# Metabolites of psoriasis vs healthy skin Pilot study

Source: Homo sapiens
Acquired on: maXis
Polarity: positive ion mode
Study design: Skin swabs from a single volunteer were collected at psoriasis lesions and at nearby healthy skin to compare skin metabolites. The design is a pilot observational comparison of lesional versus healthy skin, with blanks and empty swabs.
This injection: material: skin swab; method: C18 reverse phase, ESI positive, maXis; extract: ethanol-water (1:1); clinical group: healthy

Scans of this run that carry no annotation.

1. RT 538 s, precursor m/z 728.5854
{"mass": [137.0581, 163.1122, 167.1072, 191.1817, 193.0139, 217.1127, 227.1263, 239.2438, 265.2645, 280.2009, 288.1295, 351.1086, 401.2471, 655.9864, 685.4265, 685.4856, 693.4958, 725.5041],
 "int": [68, 76, 70, 69, 77, 68, 86, 84, 82, 81, 68, 82, 71, 82, 68, 73, 100, 69]}

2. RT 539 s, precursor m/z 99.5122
{"mass": [97.0092, 99.5126],
 "int": [48, 100]}

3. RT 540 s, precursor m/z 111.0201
{"mass": [97.0072, 109.0173],
 "int": [100, 94]}

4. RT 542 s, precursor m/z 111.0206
{"mass": [86.9388, 89.0010, 97.0108, 99.8670, 99.8889, 100.0110, 103.9812, 106.0158, 109.0029, 109.0208],
 "int": [45, 50, 100, 13, 16, 46, 46, 91, 56, 53]}

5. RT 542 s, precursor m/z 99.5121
{"mass": [97.0072, 99.5107],
 "int": [60, 100]}

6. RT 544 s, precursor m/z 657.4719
{"mass": [123.0458, 149.1286, 151.0788, 197.1286, 227.1292, 234.9887, 243.1678, 245.2274, 259.2411, 279.1568, 293.2915, 313.2645, 332.8536, 395.3701, 413.3772, 430.3724, 655.4543, 657.4655],
 "int": [10, 11, 11, 11, 10, 11, 11, 10, 13, 9, 12, 10, 10, 11, 10, 11, 13, 100]}

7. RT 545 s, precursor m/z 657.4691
{"mass": [109.0653, 117.0930, 211.0980, 231.1528, 239.1302, 246.1313, 317.8486, 348.2167, 355.2070, 395.3755, 401.2305, 428.2188, 437.4042, 480.2474, 508.6727, 587.4116, 654.8417, 657.4763],
 "int": [38, 33, 38, 32, 28, 33, 28, 32, 33, 40, 66, 31, 38, 35, 28, 30, 33, 100]}

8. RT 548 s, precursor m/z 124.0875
{"mass": [96.0677, 124.0875],
 "int": [8, 100]}

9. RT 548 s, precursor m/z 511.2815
{"mass": [83.0826, 93.0310, 142.9382, 144.9310, 145.1117, 160.9494, 168.9239, 211.1284, 212.1385, 358.6735, 395.7193, 449.1060, 469.3699, 476.4298, 487.8047, 489.7891, 494.4483, 511.2816],
 "int": [18, 20, 100, 16, 22, 24, 15, 16, 25, 16, 14, 15, 22, 15, 14, 14, 16, 36]}

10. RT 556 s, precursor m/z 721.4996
{"mass": [130.0947, 131.0875, 135.0824, 239.1257, 262.1976, 267.1555, 282.2712, 299.2592, 313.2788, 421.2741, 432.2761, 442.3028, 510.2429, 685.4307, 686.4490, 718.5001, 719.5005, 721.5016],
 "int": [14, 14, 10, 13, 12, 11, 11, 11, 11, 11, 11, 11, 12, 16, 11, 15, 24, 100]}

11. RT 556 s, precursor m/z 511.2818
{"mass": [115.0753, 141.0999, 142.9396, 160.9448, 162.1387, 181.0531, 196.9892, 376.8762, 381.3352, 411.3690, 440.1440, 465.3646, 465.3964, 469.3846, 470.3715, 476.4254, 509.3004, 511.2787],
 "int": [24, 33, 100, 26, 22, 24, 25, 21, 30, 25, 26, 25, 25, 21, 23, 22, 20, 37]}

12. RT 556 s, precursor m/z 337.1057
{"mass": [152.0415, 168.0440, 170.1534, 190.9014, 203.0507, 204.0917, 243.8504, 267.0613, 316.1460, 319.1896, 335.2337, 337.1061],
 "int": [27, 6, 20, 31, 29, 30, 14, 22, 12, 29, 13, 100]}

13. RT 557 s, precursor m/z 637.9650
{"mass": [115.1118, 117.0908, 173.1510, 174.1552, 184.8820, 185.1335, 203.1667, 251.2157, 270.7251, 272.2023, 299.2384, 301.2168, 369.2618, 388.2762, 414.8476, 635.4803, 636.4345, 637.9672],
 "int": [77, 69, 100, 76, 37, 40, 41, 36, 71, 38, 38, 62, 42, 38, 37, 75, 51, 72]}

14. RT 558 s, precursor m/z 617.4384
{"mass": [127.0403, 158.9673, 168.0439, 201.1655, 228.2060, 229.1620, 233.1486, 252.1966, 317.1716, 361.2001, 363.2091, 513.3862, 534.8574, 550.4447, 569.6100, 583.4042, 614.3944, 617.4368],
 "int": [9, 8, 10, 9, 10, 8, 11, 10, 11, 8, 8, 9, 9, 8, 9, 8, 9, 100]}

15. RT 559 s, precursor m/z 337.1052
{"mass": [151.0968, 179.0870, 210.9646, 235.1321, 242.8550, 250.8947, 270.9871, 279.2800, 290.9134, 293.7345, 302.8154, 319.2784, 337.1070],
 "int": [17, 8, 16, 14, 15, 11, 11, 8, 10, 25, 11, 24, 100]}

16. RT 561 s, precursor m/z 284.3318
{"mass": [116.9704, 117.9572, 163.0768, 178.1042, 192.0680, 197.9728, 202.1115, 203.0878, 216.9168, 228.8947, 233.9037, 235.8981, 238.8752, 261.8942, 279.9155, 284.3328],
 "int": [15, 19, 14, 21, 24, 16, 14, 22, 15, 19, 19, 16, 12, 36, 16, 100]}

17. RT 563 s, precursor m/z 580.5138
{"mass": [101.0947, 113.1300, 117.0956, 119.0867, 171.1400, 186.1762, 197.2258, 255.2661, 273.1705, 293.1483, 301.1670, 309.2415, 313.3182, 468.3722, 563.4819, 564.2325, 564.4833, 580.5104],
 "int": [21, 23, 23, 26, 21, 23, 24, 31, 22, 21, 23, 22, 50, 31, 100, 27, 43, 52]}

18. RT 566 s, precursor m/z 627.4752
{"mass": [81.0280, 115.1118, 117.0932, 173.1529, 174.1441, 185.1350, 189.1504, 214.1525, 231.2223, 232.1926, 233.1750, 243.1762, 258.8958, 272.1929, 272.7079, 299.2422, 429.2848, 540.4448],
 "int": [24, 92, 35, 100, 17, 23, 18, 47, 18, 19, 44, 63, 17, 31, 17, 22, 24, 22]}

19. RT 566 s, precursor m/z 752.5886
{"mass": [101.0667, 133.1027, 153.9472, 184.8866, 197.0897, 227.2001, 228.2053, 229.1713, 235.1809, 255.2377, 369.9005, 401.2672, 411.3571, 451.4431, 549.4057, 710.3757, 749.5148, 752.5872],
 "int": [7, 7, 7, 7, 8, 100, 30, 8, 7, 7, 7, 7, 11, 7, 7, 10, 9, 60]}

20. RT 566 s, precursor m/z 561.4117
{"mass": [90.9755, 101.0727, 110.1037, 151.0968, 167.1073, 176.1489, 226.9493, 268.3038, 279.1571, 286.8084, 295.2766, 391.8141, 404.7712, 415.7798, 545.5543, 558.9149, 559.3809, 561.4153],
 "int": [14, 9, 9, 11, 12, 10, 11, 11, 17, 9, 9, 10, 9, 11, 9, 11, 12, 100]}

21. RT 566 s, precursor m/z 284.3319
{"mass": [109.1006, 116.9660, 117.0693, 128.0036, 192.8705, 202.8695, 214.9827, 216.9254, 217.0836, 226.8779, 228.8885, 233.1519, 240.1087, 251.9412, 261.9016, 263.9033, 279.9066, 284.3310],
 "int": [16, 15, 17, 15, 12, 11, 11, 9, 12, 14, 16, 15, 10, 16, 13, 14, 20, 100]}

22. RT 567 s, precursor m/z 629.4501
{"mass": [81.0289, 115.1128, 117.0884, 173.1172, 173.1532, 185.1362, 191.1671, 214.1540, 231.1929, 272.2004, 371.2409, 389.2760, 411.3583, 416.1770, 618.9535, 625.9368, 627.4827, 629.4415],
 "int": [29, 48, 47, 29, 60, 30, 31, 30, 52, 45, 33, 30, 47, 29, 31, 31, 100, 38]}

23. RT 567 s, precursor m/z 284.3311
{"mass": [90.9262, 90.9736, 91.0018, 113.1026, 208.8907, 211.8838, 215.8842, 216.9217, 225.2219, 232.1845, 238.8842, 241.9048, 243.8814, 255.0270, 261.8972, 263.8855, 279.9042, 284.3314],
 "int": [10, 16, 13, 23, 15, 25, 6, 23, 5, 14, 24, 14, 12, 17, 28, 20, 17, 100]}

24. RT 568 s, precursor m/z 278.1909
{"mass": [91.0513, 107.0854, 117.0692, 155.0813, 166.0937, 184.8822, 191.0845, 204.0945, 205.1125, 218.8709, 233.1303, 242.8425, 278.1947],
 "int": [29, 28, 24, 22, 29, 29, 33, 26, 13, 16, 16, 31, 100]}

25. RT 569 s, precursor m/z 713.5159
{"mass": [99.0601, 115.0795, 133.0831, 183.1077, 233.0818, 235.1594, 239.2437, 256.1393, 513.3547, 576.5104, 606.1365, 631.4543, 633.4741, 691.2277, 710.5649, 711.0299, 711.5099, 713.5179],
 "int": [8, 7, 7, 9, 8, 9, 8, 7, 7, 8, 8, 7, 7, 7, 9, 8, 7, 100]}

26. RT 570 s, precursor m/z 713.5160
{"mass": [173.1250, 174.1545, 183.1024, 192.7986, 228.2072, 243.1648, 254.1326, 265.1318, 285.8462, 292.3222, 322.8225, 391.2318, 441.3166, 505.8114, 604.6107, 672.4064, 709.4991, 713.5115],
 "int": [10, 11, 11, 12, 11, 18, 11, 12, 12, 11, 12, 13, 10, 12, 12, 11, 13, 100]}

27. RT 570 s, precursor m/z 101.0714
{"mass": [81.9251, 101.0696],
 "int": [65, 100]}

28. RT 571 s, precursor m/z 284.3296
{"mass": [80.9448, 192.8704, 216.9218, 233.9037, 234.8974, 238.8811, 261.8929, 261.9369, 265.2354, 267.1458, 269.9180, 279.9124, 284.3313],
 "int": [13, 11, 17, 10, 3, 15, 11, 10, 8, 7, 9, 9, 100]}

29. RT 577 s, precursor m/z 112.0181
{"mass": [111.0571, 111.0905, 111.1157, 112.0775],
 "int": [98, 77, 75, 100]}

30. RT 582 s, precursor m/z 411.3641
{"mass": [158.9651, 174.9427, 190.9021, 203.1077, 226.9200, 252.8385, 252.8732, 278.9183, 333.1228, 358.8183, 367.3437, 388.7844, 393.2048, 393.2403, 395.2662, 405.3719, 409.3521, 411.3582],
 "int": [70, 66, 66, 68, 61, 61, 65, 76, 62, 62, 62, 78, 65, 100, 66, 62, 68, 95]}

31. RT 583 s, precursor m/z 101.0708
{"mass": [101.0715],
 "int": [100]}

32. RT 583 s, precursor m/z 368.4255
{"mass": [82.9505, 163.0362, 184.8932, 198.8604, 199.9834, 201.0644, 233.0291, 235.0775, 252.8808, 271.2361, 302.2486, 316.6802, 323.8022, 329.2264, 339.1546, 349.1932, 366.1404, 368.4255],
 "int": [9, 8, 11, 10, 10, 7, 10, 8, 10, 7, 9, 8, 9, 10, 8, 7, 9, 100]}

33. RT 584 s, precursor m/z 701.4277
{"mass": [142.9075, 175.1373, 177.1160, 184.8905, 247.0586, 261.2105, 267.1753, 427.2815, 445.3060, 562.4853, 564.4894, 615.0927, 663.9387, 669.9506, 698.4946, 698.9918, 699.4937, 701.4293],
 "int": [26, 32, 27, 24, 24, 23, 24, 24, 26, 29, 25, 25, 27, 28, 32, 69, 54, 100]}

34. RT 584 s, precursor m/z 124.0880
{"mass": [80.1108, 105.9550, 124.0879],
 "int": [7, 4, 100]}

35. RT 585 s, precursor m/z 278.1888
{"mass": [91.0537, 105.0708, 117.0672, 121.9568, 148.9323, 155.0889, 188.9537, 191.0857, 192.0845, 193.0998, 205.1042, 210.8782, 218.1101, 229.0962, 233.1356, 233.8933, 238.9121, 278.1865],
 "int": [55, 28, 35, 47, 35, 39, 32, 36, 44, 32, 51, 43, 38, 46, 41, 49, 32, 100]}

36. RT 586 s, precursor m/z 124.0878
{"mass": [105.9571, 124.0870],
 "int": [6, 100]}

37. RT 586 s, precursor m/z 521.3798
{"mass": [89.0575, 137.1352, 158.9727, 184.8960, 190.9052, 208.9256, 216.9194, 216.9638, 245.0910, 265.1419, 327.2491, 354.2601, 355.2769, 381.3164, 450.7681, 500.8439, 519.4036, 521.3826],
 "int": [13, 13, 11, 14, 11, 11, 25, 13, 13, 11, 13, 12, 22, 13, 12, 11, 18, 100]}

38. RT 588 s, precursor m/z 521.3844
{"mass": [90.9756, 132.9859, 188.9128, 190.9044, 218.9215, 234.8703, 236.9955, 251.1217, 296.8640, 299.2252, 304.1525, 305.9371, 316.8891, 352.8976, 354.2712, 416.9810, 519.4272, 521.3892],
 "int": [30, 33, 24, 26, 32, 30, 25, 23, 26, 24, 28, 24, 25, 24, 26, 24, 28, 100]}

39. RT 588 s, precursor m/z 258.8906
{"mass": [90.9762, 177.1107, 190.0155, 243.1434, 253.8953],
 "int": [100, 43, 36, 45, 25]}

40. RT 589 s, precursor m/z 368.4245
{"mass": [132.9857, 184.8894, 186.8960, 213.1068, 216.9195, 231.0742, 231.8091, 234.1060, 244.2138, 252.8803, 282.2980, 298.8674, 324.3209, 364.9998, 366.1516, 366.4217, 368.4242],
 "int": [7, 13, 6, 4, 7, 9, 3, 2, 1, 8, 7, 6, 7, 3, 6, 4, 100]}

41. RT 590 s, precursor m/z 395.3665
{"mass": [90.9805, 158.9623, 182.8873, 226.9544, 228.9576, 282.8260, 293.1692, 314.6879, 322.2585, 323.2692, 349.1409, 350.8852, 352.1935, 352.8205, 354.1997, 377.2198, 393.2319, 393.3186],
 "int": [100, 72, 37, 35, 41, 36, 48, 51, 34, 28, 37, 35, 40, 48, 52, 31, 32, 47]}

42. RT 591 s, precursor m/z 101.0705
{"mass": [101.0703, 101.1025],
 "int": [100, 45]}

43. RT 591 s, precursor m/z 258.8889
{"mass": [90.9766, 115.0965, 151.0746, 158.0887, 247.1675, 257.1742],
 "int": [100, 35, 46, 31, 5, 34]}

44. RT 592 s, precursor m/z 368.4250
{"mass": [162.9014, 173.0961, 184.8874, 185.8943, 231.0921, 233.0211, 252.8758, 299.8508, 300.9637, 320.8695, 321.8586, 322.7852, 323.8517, 324.8112, 337.3369, 366.1550, 366.4099, 368.4232],
 "int": [10, 15, 8, 13, 10, 10, 13, 8, 11, 11, 7, 9, 10, 11, 9, 16, 8, 100]}

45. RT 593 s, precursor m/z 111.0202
{"mass": [95.0610, 95.9489],
 "int": [100, 93]}

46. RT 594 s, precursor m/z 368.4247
{"mass": [158.9723, 159.1227, 181.9555, 184.8869, 185.8890, 186.8959, 218.9237, 226.1327, 252.8442, 252.8790, 254.8777, 261.0688, 298.8603, 309.3117, 320.8759, 328.2419, 366.1437, 368.4264],
 "int": [7, 6, 7, 11, 9, 11, 7, 9, 18, 17, 9, 8, 10, 12, 16, 6, 15, 100]}

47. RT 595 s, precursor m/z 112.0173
{"mass": [84.9503, 87.9967, 97.0070, 100.0145, 107.0195, 109.0196, 110.0140],
 "int": [71, 82, 83, 79, 19, 100, 81]}

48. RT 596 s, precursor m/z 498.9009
{"mass": [90.9785, 117.0886, 158.9641, 166.0886, 184.8903, 188.1046, 226.9506, 227.9496, 252.8729, 267.1003, 297.9573, 319.0830, 324.1741, 329.9010, 362.9306, 413.8687, 430.9185, 473.6525],
 "int": [59, 29, 67, 34, 49, 28, 100, 24, 22, 19, 18, 30, 39, 25, 60, 21, 21, 34]}

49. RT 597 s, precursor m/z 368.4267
{"mass": [90.9755, 137.1350, 158.9599, 184.8912, 186.8851, 220.9434, 240.1210, 242.1028, 252.8824, 256.8686, 298.8605, 327.1877, 328.1989, 337.3774, 343.2524, 346.8232, 368.4250],
 "int": [27, 18, 16, 17, 16, 12, 12, 2, 28, 11, 7, 15, 13, 18, 10, 16, 100]}

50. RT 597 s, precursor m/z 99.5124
{"mass": [78.8789, 79.0187, 83.9419, 84.0002, 87.8905, 88.0033, 88.0228, 89.0021, 92.9463, 97.0090, 98.0079],
 "int": [10, 11, 8, 8, 8, 78, 51, 19, 11, 100, 64]}

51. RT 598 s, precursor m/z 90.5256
{"mass": [78.9036, 79.0168, 88.0042, 88.0235, 88.0813, 88.9973, 89.0215],
 "int": [9, 40, 27, 100, 4, 8, 8]}

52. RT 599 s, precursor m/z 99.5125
{"mass": [77.9987, 79.0169, 87.0055, 88.0049, 88.0235, 89.0019, 89.9016, 91.0273, 96.0103, 97.0097, 97.0289, 98.0063],
 "int": [7, 35, 36, 44, 100, 11, 8, 14, 8, 74, 45, 30]}

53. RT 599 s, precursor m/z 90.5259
{"mass": [79.0179, 80.0307, 87.0019, 87.9166, 88.0231, 88.1087, 88.9598, 89.0254],
 "int": [56, 2, 6, 6, 100, 2, 6, 12]}

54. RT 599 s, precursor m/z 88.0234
{"mass": [79.0216, 79.1086, 88.0247],
 "int": [64, 15, 100]}

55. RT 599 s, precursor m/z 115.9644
{"mass": [94.0095, 102.9439, 115.9632],
 "int": [49, 42, 100]}

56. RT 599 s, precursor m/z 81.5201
{"mass": [79.0160],
 "int": [100]}

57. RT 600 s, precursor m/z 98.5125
{"mass": [77.9978, 79.0175, 79.0449, 86.0049, 87.0038, 88.0023, 88.0226, 90.9468, 94.9428, 95.0106, 96.0088, 97.0097],
 "int": [10, 7, 8, 8, 100, 7, 33, 6, 6, 6, 49, 15]}

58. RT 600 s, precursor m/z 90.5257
{"mass": [77.9985, 79.0185, 87.0040, 88.0234],
 "int": [10, 29, 7, 100]}

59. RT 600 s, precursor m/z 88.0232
{"mass": [77.9985, 79.0180, 86.0059, 88.0221],
 "int": [52, 53, 92, 100]}
